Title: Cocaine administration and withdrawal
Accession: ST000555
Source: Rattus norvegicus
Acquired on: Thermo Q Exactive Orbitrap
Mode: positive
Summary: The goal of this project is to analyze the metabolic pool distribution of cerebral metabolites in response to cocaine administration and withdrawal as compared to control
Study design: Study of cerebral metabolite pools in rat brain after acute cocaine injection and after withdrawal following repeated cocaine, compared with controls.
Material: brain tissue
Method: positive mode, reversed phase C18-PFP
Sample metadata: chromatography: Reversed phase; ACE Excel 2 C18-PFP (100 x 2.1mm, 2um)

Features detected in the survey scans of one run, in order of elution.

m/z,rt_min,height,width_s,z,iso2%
146.2,0.54,1.3e6,4,-,-
178.8,0.56,3.1e5,3,-,-
234.8,0.56,3.0e5,4,-,-
150.9,0.57,4.2e6,4,1,18
105.1,0.57,1.6e6,4,1,-
218.8,0.57,1.5e6,4,-,-
119.1,0.57,7.2e5,4,-,-
133.0,0.57,5.3e5,4,1,25
232.8,0.57,4.9e5,4,-,-
138.0,0.57,4.8e5,4,-,-
219.9,0.57,4.7e5,4,-,-
166.1,0.57,3.6e5,4,-,-
121.1,0.57,2.6e5,4,-,-
246.8,0.57,1.7e5,4,-,-
123.0,0.57,8.8e6,4,1,14
136.9,0.57,2.2e6,4,-,-
164.8,0.57,1.1e6,4,-,-
138.9,0.57,9.4e5,4,1,-
166.9,0.57,7.9e5,4,-,-
220.9,0.57,5.4e5,4,1,-
103.3,0.57,5.1e5,3,-,-
233.9,0.57,2.4e5,3,-,-
180.9,0.57,2.0e5,4,-,-
89.3,0.57,1.9e5,3,-,-
147.2,0.59,3.4e6,2,1,5
191.0,0.63,5.1e5,3,1,14
107.0,0.63,5.1e5,3,-,-
207.0,0.63,3.4e5,3,-,-
274.9,0.63,2.7e5,2,-,-
258.9,0.63,2.4e5,2,-,-
185.1,0.63,2.2e5,3,-,-
342.8,0.63,2.0e5,3,-,-
494.7,0.63,1.9e5,2,1,27
426.8,0.63,1.8e5,2,1,26
290.9,0.63,1.8e5,2,-,-
358.9,0.63,1.8e5,2,-,-
326.8,0.63,1.6e5,2,-,-
169.0,0.63,5.4e5,3,-,-
194.1,0.64,3.2e5,2,-,-
213.2,0.65,3.6e5,1,-,-
197.2,0.65,1.8e5,1,-,-
84.2,0.65,1.7e5,1,-,-
128.1,0.65,1.6e5,1,-,-
104.2,0.65,1.2e7,1,1,5
175.1,0.65,7.4e6,1,1,1
156.1,0.65,1.9e6,2,1,-
170.1,0.65,5.6e5,1,1,-
222.1,0.65,3.3e5,1,-,-
243.0,0.65,2.4e5,4,-,-
164.1,0.65,1.9e5,1,-,-
224.2,0.65,1.7e5,2,-,-
133.2,0.66,3.2e5,2,-,-
151.1,0.66,2.3e5,1,-,-
90.1,0.66,1.2e7,2,1,-
184.1,0.66,4.7e6,2,1,-
216.1,0.66,6.7e5,2,1,-
134.2,0.66,2.2e5,2,-,-
215.0,0.66,1.9e5,1,-,-
277.1,0.67,3.6e5,2,-,-
269.9,0.67,2.3e5,3,1,13
276.5,0.67,1.6e5,2,-,-
258.2,0.68,5.9e6,2,1,2
120.2,0.68,2.6e6,2,-,-
132.2,0.68,3.1e5,2,-,-
148.1,0.68,1.6e7,2,1,1
162.2,0.68,3.9e6,2,1,-
327.7,0.68,4.4e5,3,1,-
294.8,0.68,3.2e5,2,1,-
306.9,0.68,1.9e5,2,1,-
299.9,0.68,1.6e5,2,1,-
198.1,0.69,1.1e6,3,1,-
334.7,0.69,6.8e5,2,1,-
207.7,0.69,2.3e5,2,-,-
121.2,0.69,5.2e5,2,1,-
252.1,0.69,2.0e5,4,-,-
166.1,0.70,1.8e6,2,1,7
169.2,0.70,3.5e5,3,-,-
349.9,0.70,2.4e5,2,1,21
248.1,0.70,1.9e5,2,1,-
241.0,0.70,1.9e5,2,-,-
285.9,0.71,1.0e6,2,1,-
278.9,0.71,7.9e5,2,1,5
118.2,0.71,3.8e5,2,-,-
205.2,0.71,2.5e5,3,-,-
99.1,0.72,2.0e5,2,-,-
146.2,0.72,6.6e5,2,-,-
440.8,0.72,5.6e5,2,1,-
191.0,0.72,5.4e5,2,1,4
173.1,0.72,3.9e5,2,-,-
222.0,0.72,3.8e5,5,1,-
282.1,0.72,2.1e5,2,1,17
489.9,0.72,1.6e5,2,1,-
153.0,0.73,5.3e5,4,1,-
782.7,0.73,4.7e5,2,1,10
310.1,0.73,4.6e5,2,1,-
127.2,0.73,3.7e5,2,-,-
514.8,0.73,3.3e5,2,1,-
325.0,0.73,2.0e5,2,-,-
93.1,0.74,1.8e7,6,1,1
185.0,0.74,3.8e6,3,1,1
104.2,0.74,1.5e6,2,1,-
111.0,0.74,1.5e6,8,-,-
124.9,0.74,1.3e6,6,-,-
684.8,0.74,1.1e6,2,1,9
360.0,0.74,4.8e5,4,1,8
175.2,0.74,1.8e5,3,-,-
203.2,0.74,1.5e6,2,1,-
110.2,0.74,1.4e6,7,-,-
701.8,0.74,3.1e5,2,1,10
124.3,0.74,2.3e5,6,-,-
162.1,0.75,5.4e5,2,-,-
207.1,0.75,3.1e5,2,-,-
230.3,0.75,2.7e5,2,-,-
116.1,0.76,3.6e7,2,1,-
230.9,0.76,3.3e6,2,1,2
207.8,0.76,8.0e5,2,1,-
457.9,0.76,4.5e5,2,1,5
176.0,0.76,2.9e5,2,-,-
336.9,0.76,2.2e5,2,1,-
272.0,0.80,1.6e6,2,1,3
508.8,0.80,1.3e6,2,1,5
525.7,0.81,5.2e5,2,1,7
255.0,0.81,2.1e5,3,1,-
775.6,0.82,1.9e5,2,1,10
758.8,0.82,4.2e5,2,1,8
198.1,0.82,2.9e5,4,1,-
758.0,0.82,1.7e5,2,-,-
175.1,0.83,1.6e6,3,-,-
118.2,0.83,2.7e5,2,-,-
504.2,0.83,1.9e5,2,-,-
522.0,0.84,1.0e6,3,1,8
486.8,0.84,3.4e5,2,1,9
504.8,0.84,4.5e5,2,1,4
176.2,0.85,2.5e5,3,-,-
306.1,0.85,1.7e5,2,1,4
255.1,0.86,3.5e6,2,1,2
123.1,0.86,2.1e5,2,-,-
150.1,0.89,1.2e6,2,1,-
666.9,0.90,1.2e6,2,1,7
683.9,0.90,8.3e5,3,1,10
666.2,0.90,2.5e5,2,-,-
683.3,0.91,1.8e5,3,-,-
278.1,0.92,9.0e5,3,1,4
160.2,0.93,3.9e5,2,-,-
416.8,0.94,1.9e5,3,1,5
434.0,0.94,2.5e5,3,1,6
136.1,0.94,1.9e5,2,-,-
174.1,0.95,6.8e5,2,1,-
667.9,0.96,1.8e5,2,1,-
784.0,0.97,1.4e6,2,1,9
234.9,0.98,1.3e6,2,1,1
234.2,0.98,3.7e5,3,-,-
177.9,0.98,2.3e5,3,1,-
118.1,0.99,4.4e7,2,1,-
146.2,1.00,1.0e6,2,1,-
244.0,1.00,5.1e5,2,1,6
828.2,1.03,2.8e5,4,-,-
130.1,1.04,1.1e6,2,1,-
113.2,1.05,3.6e5,2,-,-
104.2,1.05,2.7e5,2,-,-
217.2,1.05,1.9e5,2,1,-
189.2,1.06,3.4e5,2,1,-
846.0,1.06,8.6e5,4,1,12
324.0,1.06,1.6e5,2,1,-
828.9,1.07,1.3e6,4,1,10
810.9,1.07,1.6e5,3,1,-
170.1,1.10,7.6e6,2,1,1
998.0,1.10,4.5e5,2,1,5
130.2,1.11,2.7e5,2,-,-
996.6,1.11,1.9e5,3,-,-
169.1,1.12,1.4e6,2,-,-
336.9,1.12,6.1e5,2,1,-
176.1,1.12,3.5e5,2,1,-
124.1,1.12,1.1e6,2,-,-
504.4,1.12,3.2e5,3,1,3
673.0,1.12,1.8e5,3,-,-
153.1,1.14,2.2e7,2,1,4
304.8,1.14,1.8e5,1,-,-
150.1,1.15,7.7e6,2,1,-
102.2,1.15,2.6e5,2,-,-
990.9,1.15,4.3e5,5,1,22
280.1,1.16,6.6e6,2,1,3
149.0,1.16,1.2e6,1,-,-
166.0,1.16,7.6e5,2,1,6
123.1,1.16,4.6e5,2,-,-
131.1,1.16,1.6e5,2,-,-
137.1,1.17,1.5e6,2,1,-
230.2,1.17,2.1e5,2,1,-
114.2,1.17,5.7e5,2,1,-
93.1,1.19,1.2e6,3,1,-
282.2,1.22,2.7e5,2,1,-
657.8,1.24,2.2e5,3,1,8
739.1,1.25,5.1e5,4,1,4
748.2,1.25,2.5e5,3,-,-
747.3,1.25,2.0e5,3,-,-
738.8,1.25,4.7e5,3,1,4
316.2,1.25,3.6e5,2,-,-
829.5,1.25,2.5e5,4,-,-
820.1,1.26,8.1e5,2,1,2
837.3,1.26,1.7e5,2,1,-
